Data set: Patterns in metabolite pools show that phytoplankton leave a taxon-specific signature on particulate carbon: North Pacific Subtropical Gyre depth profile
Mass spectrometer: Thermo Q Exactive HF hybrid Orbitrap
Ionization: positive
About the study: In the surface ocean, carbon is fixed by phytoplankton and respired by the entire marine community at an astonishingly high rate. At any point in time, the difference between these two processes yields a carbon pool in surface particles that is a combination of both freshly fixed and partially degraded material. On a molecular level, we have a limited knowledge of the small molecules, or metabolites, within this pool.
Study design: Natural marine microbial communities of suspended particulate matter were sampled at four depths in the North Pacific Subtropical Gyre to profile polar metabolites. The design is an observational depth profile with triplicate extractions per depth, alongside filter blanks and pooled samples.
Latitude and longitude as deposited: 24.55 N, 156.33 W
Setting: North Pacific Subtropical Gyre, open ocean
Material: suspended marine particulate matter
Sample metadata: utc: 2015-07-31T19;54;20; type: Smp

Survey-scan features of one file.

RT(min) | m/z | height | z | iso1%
0.61 | 410.917 | 4.2e5 | - | -
0.61 | 298.934 | 4.2e5 | - | -
0.61 | 479.856 | 4.1e5 | - | -
0.61 | 118.473 | 4.1e5 | - | -
0.61 | 409.921 | 4.1e5 | - | -
0.61 | 445.393 | 4.1e5 | - | -
0.61 | 327.944 | 4.0e5 | - | -
0.61 | 337.930 | 4.0e5 | - | -
0.61 | 412.563 | 3.8e5 | - | -
0.61 | 135.467 | 3.8e5 | - | -
0.61 | 171.501 | 3.8e5 | - | -
0.61 | 222.970 | 3.7e5 | - | -
0.61 | 302.439 | 3.6e5 | - | -
0.61 | 452.893 | 3.5e5 | - | -
0.61 | 120.976 | 3.4e5 | - | -
0.61 | 320.920 | 3.4e5 | - | -
0.61 | 272.447 | 3.3e5 | - | -
0.61 | 183.009 | 3.1e5 | - | -
0.61 | 222.653 | 3.0e5 | - | -
0.61 | 473.866 | 2.9e5 | - | -
0.61 | 148.991 | 2.9e5 | - | -
0.62 | 371.426 | 4.8e5 | - | -
0.62 | 425.878 | 4.8e5 | - | -
0.62 | 480.855 | 4.1e5 | - | -
0.62 | 149.478 | 3.6e5 | - | -
0.62 | 161.515 | 3.5e5 | - | -
0.62 | 156.997 | 2.9e5 | - | -
0.62 | 167.489 | 2.8e5 | - | -
0.63 | 487.844 | 4.8e5 | - | -
0.63 | 230.959 | 4.4e5 | - | -
0.63 | 370.937 | 3.2e5 | - | -
0.63 | 406.900 | 5.0e5 | - | -
0.63 | 231.956 | 4.9e5 | - | -
0.63 | 392.919 | 4.4e5 | - | -
0.63 | 224.979 | 3.9e5 | - | -
0.63 | 251.940 | 2.7e5 | - | -
0.63 | 228.924 | 2.5e5 | - | -
0.71 | 294.782 | 5.1e5 | - | -
0.71 | 408.702 | 2.4e5 | - | -
0.71 | 526.617 | 1.7e5 | - | -
0.72 | 420.728 | 5.1e5 | - | -
0.72 | 386.761 | 4.8e5 | - | -
0.72 | 260.815 | 4.7e5 | - | -
0.72 | 234.826 | 4.5e5 | - | -
0.72 | 184.030 | 4.4e5 | - | -
0.72 | 376.733 | 4.4e5 | - | -
0.72 | 318.774 | 4.1e5 | - | -
0.72 | 246.852 | 3.9e5 | - | -
0.72 | 496.688 | 3.9e5 | - | -
0.72 | 244.958 | 3.5e5 | - | -
0.72 | 246.955 | 3.3e5 | - | -
0.72 | 364.767 | 3.1e5 | - | -
0.72 | 290.848 | 3.1e5 | - | -
0.72 | 318.792 | 2.5e5 | - | -
0.72 | 136.001 | 2.4e5 | - | -
0.72 | 157.939 | 2.3e5 | - | -
0.72 | 306.808 | 2.2e5 | - | -
0.72 | 142.901 | 1.7e5 | - | -
0.72 | 508.774 | 5.1e5 | - | -
0.72 | 326.823 | 4.9e5 | - | -
0.72 | 328.821 | 4.7e5 | - | -
0.72 | 167.967 | 4.4e5 | - | -
0.72 | 183.945 | 4.0e5 | - | -
0.72 | 186.897 | 3.9e5 | - | -
0.72 | 98.919 | 3.8e5 | - | -
0.72 | 298.880 | 3.7e5 | - | -
0.72 | 300.877 | 3.6e5 | - | -
0.72 | 394.811 | 3.6e5 | - | -
0.72 | 200.069 | 3.5e5 | - | -
0.72 | 198.053 | 3.5e5 | - | -
0.72 | 200.877 | 3.3e5 | - | -
0.72 | 270.862 | 3.3e5 | - | -
0.72 | 271.919 | 3.1e5 | - | -
0.72 | 224.865 | 3.1e5 | - | -
0.72 | 273.916 | 2.6e5 | - | -
0.72 | 426.823 | 2.4e5 | - | -
0.72 | 124.898 | 2.4e5 | - | -
0.72 | 126.896 | 2.4e5 | - | -
0.72 | 202.874 | 2.2e5 | - | -
0.72 | 152.033 | 2.0e5 | - | -
0.72 | 192.025 | 1.8e5 | - | -
0.73 | 450.815 | 4.6e5 | - | -
0.73 | 165.064 | 4.6e5 | - | -
0.73 | 281.948 | 4.5e5 | - | -
0.73 | 472.810 | 4.4e5 | - | -
0.73 | 234.894 | 4.4e5 | - | -
0.73 | 632.723 | 4.3e5 | - | -
0.73 | 722.705 | 4.0e5 | - | -
0.73 | 642.752 | 4.0e5 | - | -
0.73 | 392.857 | 3.8e5 | - | -
0.73 | 366.868 | 3.8e5 | - | -
0.73 | 324.869 | 3.7e5 | - | -
0.73 | 540.797 | 3.7e5 | - | -
0.73 | 396.808 | 3.1e5 | - | -
0.73 | 346.863 | 3.1e5 | - | -
0.73 | 368.865 | 3.1e5 | - | -
0.73 | 278.876 | 3.0e5 | - | -
0.73 | 358.843 | 2.8e5 | - | -
0.73 | 464.795 | 2.5e5 | - | -
0.73 | 436.852 | 2.4e5 | - | -
0.73 | 153.040 | 2.3e5 | - | -
0.73 | 424.826 | 2.0e5 | - | -
0.73 | 255.988 | 1.8e5 | - | -
0.73 | 239.162 | 1.8e5 | - | -
0.73 | 442.801 | 1.5e5 | - | -
0.73 | 674.775 | 5.0e5 | - | -
0.73 | 672.779 | 5.0e5 | - | -
0.73 | 652.781 | 4.8e5 | - | -
0.73 | 338.850 | 4.7e5 | - | -
0.73 | 472.827 | 4.3e5 | - | -
0.73 | 650.784 | 3.9e5 | - | -
0.73 | 710.739 | 3.9e5 | - | -
0.73 | 684.803 | 3.8e5 | - | -
0.73 | 662.750 | 3.7e5 | - | -
0.73 | 368.872 | 3.7e5 | - | -
0.73 | 740.766 | 3.6e5 | - | -
0.73 | 378.894 | 3.4e5 | - | -
0.73 | 742.762 | 3.4e5 | - | -
0.73 | 450.833 | 3.3e5 | - | -
0.73 | 414.851 | 3.3e5 | - | -
0.73 | 434.855 | 3.3e5 | - | -
0.73 | 718.771 | 3.1e5 | - | -
0.73 | 788.755 | 3.1e5 | - | -
0.73 | 640.755 | 3.1e5 | - | -
0.73 | 720.768 | 3.1e5 | - | -
0.73 | 301.174 | 3.0e5 | - | -
0.73 | 142.052 | 3.0e5 | - | -
0.73 | 394.871 | 2.8e5 | - | -
0.73 | 426.831 | 2.8e5 | - | -
0.73 | 518.803 | 2.7e5 | - | -
0.73 | 283.945 | 2.6e5 | - | -
0.73 | 502.843 | 2.6e5 | - | -
0.73 | 786.759 | 2.6e5 | - | -
0.73 | 586.790 | 2.6e5 | - | -
0.73 | 193.053 | 2.5e5 | - | -
0.73 | 532.783 | 2.2e5 | - | -
0.73 | 530.785 | 2.2e5 | - | -
0.73 | 600.770 | 2.1e5 | - | -
0.73 | 323.091 | 2.1e5 | - | -
0.73 | 290.867 | 2.0e5 | - | -
0.73 | 598.772 | 2.0e5 | - | -
0.73 | 504.839 | 1.8e5 | - | -
0.74 | 386.925 | 5.0e5 | - | -
0.74 | 536.863 | 4.7e5 | - | -
0.74 | 324.887 | 4.7e5 | - | -
0.74 | 402.903 | 4.5e5 | - | -
0.74 | 482.856 | 4.4e5 | - | -
0.74 | 544.895 | 4.3e5 | - | -
0.74 | 444.884 | 4.2e5 | - | -
0.74 | 277.098 | 4.2e5 | - | -
0.74 | 406.837 | 4.0e5 | - | -
0.74 | 277.090 | 3.9e5 | - | -
0.74 | 460.862 | 3.8e5 | - | -
0.74 | 348.878 | 3.7e5 | - | -
0.74 | 558.858 | 3.7e5 | - | -
0.74 | 550.843 | 3.6e5 | - | -
0.74 | 728.800 | 3.6e5 | - | -
0.74 | 198.110 | 3.4e5 | - | -
0.74 | 662.810 | 3.3e5 | - | -
0.74 | 268.961 | 3.3e5 | - | -
0.74 | 512.872 | 3.1e5 | - | -
0.74 | 540.815 | 3.1e5 | - | -
0.74 | 528.849 | 3.0e5 | - | -
0.74 | 102.971 | 2.9e5 | - | -
0.74 | 416.866 | 2.7e5 | - | -
0.74 | 193.131 | 2.6e5 | - | -
0.74 | 474.824 | 2.6e5 | - | -
0.74 | 236.998 | 2.5e5 | - | -
0.74 | 518.820 | 2.5e5 | - | -
0.74 | 730.797 | 2.4e5 | - | -
0.74 | 542.811 | 2.4e5 | - | -
0.74 | 470.891 | 2.3e5 | - | -
0.74 | 173.079 | 2.3e5 | - | -
0.74 | 300.896 | 2.2e5 | - | -
0.74 | 326.884 | 2.1e5 | - | -
0.74 | 232.908 | 2.1e5 | - | -
0.74 | 446.881 | 2.0e5 | - | -
0.74 | 212.903 | 2.0e5 | - | -
0.74 | 257.977 | 4.6e5 | - | -
0.74 | 307.954 | 4.0e5 | - | -
0.74 | 169.030 | 3.6e5 | - | -
0.74 | 168.565 | 3.6e5 | - | -
0.74 | 262.050 | 3.5e5 | - | -
0.74 | 297.926 | 3.2e5 | - | -
0.74 | 191.074 | 2.5e5 | - | -
0.74 | 188.062 | 2.5e5 | - | -
0.74 | 177.135 | 2.4e5 | - | -
0.74 | 452.830 | 2.4e5 | - | -
0.74 | 170.069 | 2.3e5 | - | -
0.74 | 247.949 | 2.3e5 | - | -
0.74 | 170.958 | 1.9e5 | - | -
0.74 | 384.842 | 1.8e5 | - | -
0.75 | 143.049 | 5.0e5 | - | -
0.75 | 270.965 | 3.3e5 | - | -
0.75 | 165.068 | 3.1e5 | - | -
0.75 | 252.145 | 3.1e5 | - | -
0.75 | 255.944 | 2.9e5 | - | -
0.75 | 208.040 | 2.6e5 | - | -
0.75 | 116.002 | 2.5e5 | - | -
0.75 | 223.989 | 1.7e5 | - | -
